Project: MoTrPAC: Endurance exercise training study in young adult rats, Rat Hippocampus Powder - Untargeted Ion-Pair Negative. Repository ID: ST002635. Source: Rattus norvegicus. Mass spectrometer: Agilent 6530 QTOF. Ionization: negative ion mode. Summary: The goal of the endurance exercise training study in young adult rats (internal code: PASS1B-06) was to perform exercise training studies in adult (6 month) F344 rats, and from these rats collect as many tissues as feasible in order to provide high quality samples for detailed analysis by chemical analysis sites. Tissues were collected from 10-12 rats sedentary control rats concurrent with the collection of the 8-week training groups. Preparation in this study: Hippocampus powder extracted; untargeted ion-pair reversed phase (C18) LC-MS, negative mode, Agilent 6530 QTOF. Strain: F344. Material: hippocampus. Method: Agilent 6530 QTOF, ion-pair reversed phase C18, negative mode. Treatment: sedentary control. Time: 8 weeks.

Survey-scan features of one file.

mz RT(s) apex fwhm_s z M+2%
477.065 108 2.6e3 6 - -
117.929 108 2.4e3 15 - -
488.012 108 2.2e3 8 - -
563.996 108 2.1e3 8 1 54
233.022 108 2.0e3 6 - -
559.068 108 1.6e3 7 - -
566.093 108 1.6e3 4 - -
409.016 108 1.5e3 6 - -
311.045 108 1.5e3 6 - -
406.009 108 1.4e3 7 - -
497.033 108 1.3e3 6 - -
495.038 108 1.2e3 8 - -
387.029 108 1.2e3 11 - -
570.013 109 1.9e3 11 - -
464.022 109 1.8e3 8 - -
306.033 109 1.6e3 12 - -
114.934 109 1.5e3 12 - -
395.062 109 1.5e3 7 - -
581.973 109 1.3e3 11 - -
568.010 109 1.2e3 10 - -
217.003 110 3.5e3 22 - -
388.037 110 2.3e3 10 - -
470.038 110 2.2e3 10 - -
143.991 110 2.1e3 8 - -
491.016 110 1.8e3 9 - -
394.054 110 1.7e3 7 - -
469.032 110 1.4e3 7 - -
546.025 110 1.3e3 6 - -
645.999 110 1.3e3 10 - -
562.988 110 1.2e3 21 - -
234.976 111 1.9e3 10 - -
478.986 111 1.4e3 9 - -
982.988 111 1.3e3 26 - -
576.942 111 1.3e3 10 - -
594.023 111 1.3e3 8 - -
627.013 111 1.2e3 17 - -
141.017 112 3.2e3 13 - -
558.968 112 1.3e3 14 - -
656.947 113 1.5e3 20 - -
714.957 113 1.2e3 15 - -
